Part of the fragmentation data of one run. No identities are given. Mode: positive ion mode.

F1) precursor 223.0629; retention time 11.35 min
60.9277/11; 82.9073/12; 135.1695/13; 149.0240/20; 223.0631/100

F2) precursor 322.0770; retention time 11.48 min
61.0220/2; 71.9551/16; 87.9569/2; 89.8916/2; 98.0983/2; 163.1884/3; 163.9395/3; 168.1578/3
281.0512/15; 283.0306/6; 299.0616/100; 319.9289/3

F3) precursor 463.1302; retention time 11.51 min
73.0475/14; 91.0580/15; 149.0452/16; 167.0556/24; 223.0637/100; 225.0429/55; 227.0218/4; 281.0493/13
285.0094/12; 297.0824/59; 299.0616/94; 355.0703/15; 371.1020/31; 429.0883/4

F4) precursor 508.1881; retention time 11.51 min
91.0580/3; 149.0449/9; 167.0555/20; 223.0636/33; 225.0424/5; 281.0528/4; 285.0100/4; 297.0824/36
299.0620/17; 367.2850/12; 371.1014/34; 445.1199/19; 463.1303/30; 508.1888/100

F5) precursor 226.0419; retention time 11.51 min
70.4520/2; 71.4508/17; 84.2520/2; 100.9246/2; 205.7052/2; 217.1309/2; 226.0432/100

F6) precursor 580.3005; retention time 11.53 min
65.0224/3; 72.0320/26; 86.0971/4; 95.0863/4; 104.1087/4; 120.9664/64; 125.0001/7; 164.0088/16
184.0733/100; 417.2978/10

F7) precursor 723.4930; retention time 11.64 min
86.0970/21; 120.9669/10; 184.0738/100; 185.0790/6; 197.8556/6; 274.2407/6; 315.2461/6; 451.6904/7
578.8666/6

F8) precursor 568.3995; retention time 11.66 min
99.0443/3; 167.9805/3; 184.0731/21; 265.0303/3; 568.3998/100

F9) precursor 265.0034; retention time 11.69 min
57.0426/5; 71.0634/72; 241.9876/12; 256.0038/100; 265.0031/52

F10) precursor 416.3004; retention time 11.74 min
57.0710/5; 115.0872/24; 125.0598/10; 135.0444/6; 153.0548/25; 171.0652/89; 227.1276/100; 282.2817/6
337.3263/8; 339.2528/41; 371.3265/29; 389.4217/5

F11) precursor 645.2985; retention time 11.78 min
86.0972/2; 184.0735/18; 222.0323/2; 268.9796/3; 286.9901/64; 465.2359/100; 645.2979/97

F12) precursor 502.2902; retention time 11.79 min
120.8742/3; 120.9666/19; 164.0083/7; 339.2904/23; 361.2740/22; 399.8147/3; 458.8517/4; 459.2506/5
502.2888/100

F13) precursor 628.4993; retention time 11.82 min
87.0448/3; 89.0603/68; 125.0001/3; 133.0861/32; 145.0810/2; 184.0733/24; 197.9085/2; 216.1068/3
415.2552/12; 521.6331/3; 554.7650/3; 628.5005/100

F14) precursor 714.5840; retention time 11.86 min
86.0973/19; 104.1074/5; 184.0733/100; 292.3007/31; 310.3110/34; 336.3072/7; 402.9043/5; 410.3448/6
499.4246/6; 534.6788/5; 618.3655/5; 684.0640/6; 696.5728/6; 714.5863/50

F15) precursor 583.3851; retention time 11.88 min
57.0708/5; 71.0863/2; 98.9849/5; 155.0103/19; 163.1118/4; 219.1744/100; 341.3054/21; 565.3116/10
583.3848/13

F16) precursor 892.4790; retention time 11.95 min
72.0819/4; 86.0972/25; 125.0002/5; 149.1962/4; 184.0733/100; 256.2639/44; 268.1416/4; 303.9833/4
723.8033/7; 892.4864/28

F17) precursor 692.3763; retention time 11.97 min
57.0708/5; 60.0818/4; 107.0494/42; 149.0602/25; 184.0733/100; 236.0921/9; 288.3319/5; 341.3108/5
343.7129/5; 351.3016/4; 489.3585/35; 507.3710/8; 614.7472/5; 692.3827/8

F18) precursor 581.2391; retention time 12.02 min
57.0707/15; 83.0497/12; 91.0547/2; 141.0696/2; 147.1167/13; 159.0804/2; 227.0463/2; 239.0466/8
337.0233/42; 393.0858/16; 413.0546/3; 469.1173/11; 525.1801/12; 581.2427/100

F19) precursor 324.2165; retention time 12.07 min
71.9169/100; 149.0235/38; 248.0786/22

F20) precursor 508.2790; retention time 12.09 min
62.9826/6; 88.0399/1; 104.1075/13; 124.9377/7; 167.9798/29; 184.0738/2; 185.9902/1; 200.9908/1
361.1064/1; 367.2843/2; 447.2246/52; 465.2370/1; 490.3590/2; 508.2772/100

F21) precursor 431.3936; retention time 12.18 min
85.0291/11; 86.0325/5; 87.0330/4; 91.0580/3; 311.2946/19; 312.2979/67; 361.0274/4; 431.3907/100

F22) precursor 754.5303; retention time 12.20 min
85.9058/4; 86.0971/20; 172.1551/4; 184.0733/100; 283.2628/81; 309.8549/5; 597.9599/5; 723.8250/7
754.5352/22

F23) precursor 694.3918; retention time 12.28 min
60.0816/3; 83.0859/3; 86.0970/15; 95.0857/4; 125.0000/4; 184.0733/100; 219.2383/3; 227.2477/3
341.3047/6; 355.0506/3; 457.1815/4; 522.0529/3; 522.4941/3

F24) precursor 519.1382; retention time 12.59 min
73.0476/11; 91.0580/24; 149.0450/15; 159.0653/14; 167.0555/27; 225.0431/4; 239.0953/7; 281.0510/15
299.0619/100; 344.9763/14; 359.0287/6; 415.0365/8; 503.1078/36; 519.1394/19

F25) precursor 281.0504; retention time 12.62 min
71.0814/37; 71.0857/63; 204.8687/8; 266.9984/10; 281.0520/100

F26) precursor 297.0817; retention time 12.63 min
71.0751/100; 71.0795/22; 281.0543/12; 283.0303/20

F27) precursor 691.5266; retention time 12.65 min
86.0972/18; 91.9490/2; 104.1079/3; 145.0571/3; 184.0735/100; 248.0259/3; 302.3459/3; 319.2680/3
368.0914/3; 513.2976/4; 674.4092/4

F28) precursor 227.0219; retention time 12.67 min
96.1393/10; 96.6579/9; 105.3502/10; 227.0217/100

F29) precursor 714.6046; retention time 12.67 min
51.0211/3; 58.9413/3; 86.0972/6; 96.0010/4; 184.0737/37; 642.0818/4; 714.6052/100

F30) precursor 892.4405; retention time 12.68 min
71.0908/42; 73.0476/20; 86.0972/18; 91.0580/52; 184.0733/100; 223.0640/20; 225.0420/26; 285.0100/43
299.0614/50; 355.0695/25; 359.0281/15; 371.1021/35; 487.3051/18; 892.4286/77

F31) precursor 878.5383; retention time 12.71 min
71.0650/7; 86.0971/12; 104.1073/3; 125.0000/5; 184.0734/100; 878.5385/31

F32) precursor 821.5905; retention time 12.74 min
57.0706/3; 86.0970/18; 125.0004/11; 184.0734/100; 185.0775/5; 255.0431/4; 298.0269/3; 341.3050/4
342.3089/5; 462.8351/3; 511.1900/3; 723.8781/4; 723.9995/4; 821.5997/24

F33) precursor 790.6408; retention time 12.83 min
60.0816/4; 86.0972/16; 89.0605/4; 125.0008/2; 184.0734/100; 185.0771/4; 548.6785/2; 586.2857/2
723.9188/4

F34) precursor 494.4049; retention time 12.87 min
71.9674/4; 89.0603/4; 283.2631/100; 477.3785/28; 494.4057/29

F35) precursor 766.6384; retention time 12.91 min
64.9531/2; 66.9816/2; 86.0973/11; 125.0004/3; 184.0734/51; 185.0786/2; 723.7902/2; 766.6382/100

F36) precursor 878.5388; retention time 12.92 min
86.0971/13; 124.9998/5; 184.0734/100; 878.5398/29

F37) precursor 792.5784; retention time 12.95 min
86.0971/19; 184.0733/100; 185.0773/3; 225.1436/3; 369.7123/3; 543.3238/3; 723.8792/5; 723.9929/4
792.5830/64

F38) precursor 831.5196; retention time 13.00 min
60.0816/2; 86.0972/21; 104.1077/3; 124.9997/6; 184.0732/100; 185.0770/10; 723.8181/2

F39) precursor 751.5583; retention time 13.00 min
60.0817/2; 71.0425/32; 86.0970/9; 135.9112/2; 184.0734/100; 296.3498/2; 514.3300/2; 593.7098/2
626.9613/2; 723.8524/3; 729.3750/3

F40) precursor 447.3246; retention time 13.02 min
73.0467/8; 91.0569/16; 93.0537/3; 149.0448/3; 167.0554/5; 169.0520/2; 225.0425/2; 326.9833/2
344.9952/2; 359.0278/2; 360.0288/2; 361.0262/14; 431.0871/25; 447.3257/100

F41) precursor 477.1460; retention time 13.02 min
73.0476/21; 91.0579/54; 149.0450/9; 163.0605/7; 167.0557/17; 181.0706/12; 223.0636/17; 225.0427/17
237.0792/69; 299.0612/10; 359.0286/36; 371.1007/13; 429.0889/43; 445.1198/100

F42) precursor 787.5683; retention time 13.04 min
86.0974/9; 184.0733/45; 404.2871/6; 405.2785/100; 406.2863/8; 723.8045/2; 769.5536/22; 787.5723/77

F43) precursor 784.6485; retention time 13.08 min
86.0970/23; 124.9999/5; 139.9202/3; 149.9006/3; 163.0400/3; 184.0735/100; 274.8614/3; 404.2859/4
729.3710/4; 767.6351/14

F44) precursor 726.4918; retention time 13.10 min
86.0970/8; 125.0000/3; 184.0734/100; 222.0894/3; 677.4619/9; 692.4874/11; 694.4601/3; 726.4948/16

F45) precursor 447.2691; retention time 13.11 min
71.0864/6; 73.0477/8; 90.9773/31; 91.0580/28; 149.0230/32; 167.0548/5; 225.0603/6; 240.7778/6
243.0696/6; 299.0605/6; 359.0278/5; 361.0253/7; 379.2810/100; 431.0882/23

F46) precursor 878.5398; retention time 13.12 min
86.0971/13; 125.0001/6; 184.0734/100; 878.5389/26

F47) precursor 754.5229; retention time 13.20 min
86.0971/11; 125.0001/4; 184.0734/100; 222.0907/2; 376.2201/2; 677.4678/3; 720.5234/14; 723.8849/2

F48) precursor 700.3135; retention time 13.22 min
63.0493/4; 86.0969/30; 106.0649/4; 107.0856/4; 146.9818/10; 184.0731/100; 185.0779/4; 264.2685/9
517.3888/17; 659.2838/16; 696.4025/6

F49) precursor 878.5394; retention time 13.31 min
86.0971/13; 124.9999/6; 184.0733/100; 878.5381/29

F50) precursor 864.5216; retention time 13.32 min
71.0735/2; 86.0969/17; 95.0860/2; 125.0002/9; 184.0733/100; 185.0780/3; 662.6760/2; 864.5210/28

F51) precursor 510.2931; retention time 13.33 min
62.9826/5; 86.0969/1; 89.0602/1; 104.1073/11; 124.9375/6; 125.0000/1; 167.9797/35; 184.0737/5
185.9902/2; 449.1915/1; 449.2402/56; 510.2924/100

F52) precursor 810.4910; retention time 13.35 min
86.0969/15; 125.0003/6; 184.0734/100; 185.0765/3; 810.4871/8

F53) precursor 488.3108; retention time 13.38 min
57.0708/1; 120.9664/4; 145.9977/2; 176.9923/19; 195.0034/2; 264.2685/18; 365.3013/1; 390.3702/1
427.2588/3; 445.2686/14; 488.3075/100

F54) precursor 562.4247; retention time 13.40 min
72.0453/4; 95.0860/4; 132.0477/4; 149.0747/38; 184.2300/4; 239.2381/5; 261.1275/6; 264.2683/8
310.2737/24; 387.3044/100; 499.3580/39; 517.3667/43; 527.3772/5; 558.6304/4

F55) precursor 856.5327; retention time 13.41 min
86.0971/20; 104.1073/2; 125.0001/10; 131.0856/2; 184.0735/100; 185.0773/3; 723.8058/2; 856.5358/37

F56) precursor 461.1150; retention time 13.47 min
73.0476/12; 77.0424/10; 91.0581/27; 105.0739/15; 211.0274/21; 223.0637/100; 225.0430/75; 227.0222/39
239.0587/87; 283.0309/16; 295.0670/37; 369.0857/54; 443.1040/40; 461.1157/36

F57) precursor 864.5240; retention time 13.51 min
81.0707/2; 86.0972/15; 95.0863/4; 125.0002/6; 184.0734/100; 185.0770/2; 341.3067/6; 583.3821/3
723.8586/3; 864.5266/35

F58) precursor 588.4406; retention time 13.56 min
71.1058/29; 72.0455/4; 73.9696/4; 76.9271/4; 83.0170/5; 132.8342/4; 149.0748/45; 184.0734/10
218.9800/17; 336.2881/17; 413.3201/100; 525.3694/33; 543.3823/54; 584.6204/6

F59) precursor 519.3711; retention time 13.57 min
227.1288/2; 228.1322/2; 245.1398/5; 246.1414/4; 250.0637/2; 306.1256/21; 313.2731/2; 314.2778/4
362.1880/100; 418.2507/20; 474.3131/57; 484.3747/5; 519.3724/87

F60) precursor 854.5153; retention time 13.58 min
86.0972/17; 93.0705/2; 95.0496/2; 109.0651/2; 125.0001/8; 184.0735/100; 623.4659/2; 695.4846/2
818.4867/2; 836.5148/2; 854.5198/33

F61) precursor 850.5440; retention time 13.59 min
60.0817/4; 86.0971/16; 124.9999/7; 184.0734/100; 185.0774/5; 850.5408/12

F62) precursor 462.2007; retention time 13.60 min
73.0476/16; 91.0580/32; 104.0406/4; 114.9877/4; 115.1047/4; 118.0291/4; 149.0454/5; 167.0557/17
254.9429/5; 359.0294/45; 429.0891/17; 438.2466/5; 445.1203/100

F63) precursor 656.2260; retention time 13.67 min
71.0884/4; 71.0927/10; 89.0603/2; 91.0581/4; 184.0735/9; 223.0638/9; 311.2952/2; 312.2997/5
313.3029/4; 371.1012/25; 445.1195/7; 593.1557/4; 639.3152/2; 656.2266/100

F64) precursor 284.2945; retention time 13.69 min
53.2976/5; 57.0981/6; 60.0453/23; 71.1509/56; 71.1553/11; 74.6841/5; 97.1020/5; 100.3032/5
111.2719/5; 153.7281/7; 170.3156/6; 271.3750/6; 284.2955/100

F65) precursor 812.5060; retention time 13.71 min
86.0971/18; 125.0001/11; 184.0735/100; 185.0768/3; 466.1387/3; 723.8071/3; 812.5153/12

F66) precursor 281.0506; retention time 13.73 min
51.9726/11; 64.5155/10; 72.3944/56; 150.3546/11; 152.0101/12; 193.5358/14; 281.0518/100

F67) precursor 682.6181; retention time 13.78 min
69.0455/7; 85.9140/4; 101.0411/7; 184.0734/45; 203.0712/6; 203.9199/4; 264.2712/7; 311.2933/5
311.7480/4; 393.0849/6; 637.5594/6; 682.6179/100

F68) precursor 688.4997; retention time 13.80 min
73.0474/3; 86.0970/6; 87.0129/3; 87.0202/3; 91.0580/5; 103.1156/3; 142.1770/3; 149.0434/4
184.0734/56; 355.7289/3; 382.7873/4; 566.1700/4; 567.0693/4; 688.5071/100

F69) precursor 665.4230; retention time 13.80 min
86.0970/3; 109.1312/2; 162.1375/3; 184.0730/28; 197.0782/3; 409.1872/3; 443.3566/3; 610.0438/3
665.4242/100

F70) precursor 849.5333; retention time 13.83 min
60.0816/2; 71.9314/9; 86.0971/16; 104.1077/2; 125.0001/3; 184.0735/100; 185.0767/6; 723.7983/3

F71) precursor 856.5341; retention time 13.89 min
86.0969/16; 104.1076/3; 125.0000/9; 184.0733/100; 185.0767/5

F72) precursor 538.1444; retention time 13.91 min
69.0707/3; 71.0348/15; 71.0391/5; 184.0733/4; 223.0636/99; 225.0430/50; 227.0220/6; 281.0503/15
297.0822/26; 299.0617/100; 301.0573/3; 397.3609/13; 503.1062/6; 521.1224/17

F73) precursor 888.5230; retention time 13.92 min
71.0863/4; 71.0918/10; 71.0961/14; 81.0705/4; 86.0972/13; 91.0548/3; 93.0704/3; 95.0859/4
109.0654/3; 125.0003/11; 184.0735/100; 341.3037/15; 723.8468/3; 888.5239/59

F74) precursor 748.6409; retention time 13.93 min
59.0613/100; 60.0564/5; 60.0817/62; 72.0410/21; 93.1118/3; 125.0005/3; 184.0732/60; 340.2800/4
396.8196/3; 641.0763/4; 723.7807/5

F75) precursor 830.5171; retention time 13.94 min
60.0817/4; 86.0971/16; 125.0000/8; 184.0734/100; 671.4911/4; 830.5245/20

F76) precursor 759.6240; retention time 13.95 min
54.9512/3; 86.0972/24; 99.0698/3; 151.1558/4; 184.0734/100; 723.8539/7

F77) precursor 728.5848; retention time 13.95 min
79.9715/6; 86.0970/45; 126.8822/6; 146.9821/15; 152.8601/6; 184.0734/100; 228.9702/7; 545.4196/14
723.7669/14

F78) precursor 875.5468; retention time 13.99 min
79.0551/2; 81.0706/3; 86.0971/14; 125.0004/7; 184.0735/100; 185.0772/12; 186.0776/2

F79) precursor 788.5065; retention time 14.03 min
57.0708/3; 60.0815/3; 67.0549/4; 69.0707/3; 71.0863/3; 79.0548/3; 86.0972/15; 88.9785/3
125.0001/5; 184.0736/100; 185.0774/9; 327.2806/3; 457.2610/3; 772.5983/3

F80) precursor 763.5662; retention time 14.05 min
86.0971/8; 91.0580/4; 184.0735/100; 222.1256/4; 303.8979/4; 363.0103/6; 479.3627/6; 506.1704/5
539.4933/5; 723.7925/7

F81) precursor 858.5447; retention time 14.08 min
86.0970/17; 104.1077/2; 125.0004/5; 184.0735/100; 185.0774/6; 858.5512/20

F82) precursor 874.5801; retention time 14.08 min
86.0971/12; 104.1070/2; 125.0001/7; 184.0734/100; 185.0777/3; 874.5775/27

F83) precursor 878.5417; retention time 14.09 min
86.0970/14; 125.0001/6; 184.0734/100; 185.0777/3; 878.5347/42

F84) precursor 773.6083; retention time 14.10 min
71.0783/8; 71.0825/27; 86.0972/15; 125.0001/4; 151.9353/3; 166.8473/2; 184.0735/100; 371.9230/3
557.4383/3; 637.7499/3

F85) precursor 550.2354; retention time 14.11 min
70.0089/8; 124.9379/100; 142.9480/89; 184.0736/46; 221.0842/12; 448.3754/39; 550.2327/38

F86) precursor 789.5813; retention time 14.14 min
81.0708/3; 86.0974/15; 97.1021/3; 125.0007/5; 140.9271/2; 184.0735/100; 185.0776/3; 312.0542/3
406.2982/20; 407.2990/10; 430.3424/3; 723.8017/4; 772.6196/4; 773.1182/3

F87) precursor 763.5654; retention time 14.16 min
84.0624/2; 85.0292/3; 86.0973/5; 125.0015/2; 184.0736/36; 381.2969/77; 382.2971/3; 406.3012/2
407.2957/44; 481.3320/8; 483.2876/4; 593.6679/3; 747.5921/100; 747.7186/4

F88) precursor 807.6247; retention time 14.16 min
86.0971/12; 125.0001/3; 184.0734/69; 185.0762/3; 407.2956/14; 421.0865/2; 421.3044/2; 423.2683/4
449.3452/3; 535.0140/2; 723.9614/2; 747.5910/3; 789.6122/3; 807.6328/100

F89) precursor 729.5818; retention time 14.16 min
184.0732/34; 239.7790/7; 282.0921/5; 318.0808/5; 413.2727/6; 545.3990/4; 564.8029/5; 631.4922/10
673.3774/6; 723.9572/14; 729.5821/100

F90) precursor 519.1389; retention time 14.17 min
73.0476/10; 91.0580/22; 149.0449/14; 167.0555/28; 225.0428/5; 239.0949/7; 281.0507/14; 283.0305/4
299.0618/100; 344.9765/16; 359.0281/6; 415.0369/8; 503.1078/35; 519.1391/18

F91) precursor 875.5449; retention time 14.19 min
86.0970/15; 104.1077/3; 124.9998/5; 184.0734/100; 185.0767/12

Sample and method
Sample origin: Mus musculus
Acquired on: Q Exactive
Preparation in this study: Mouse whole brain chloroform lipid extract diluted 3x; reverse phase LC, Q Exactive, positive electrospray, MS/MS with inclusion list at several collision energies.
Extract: chloroform lipid extract, 3x diluted
Genotype: wild type
Method: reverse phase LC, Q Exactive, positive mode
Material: whole brain
Study: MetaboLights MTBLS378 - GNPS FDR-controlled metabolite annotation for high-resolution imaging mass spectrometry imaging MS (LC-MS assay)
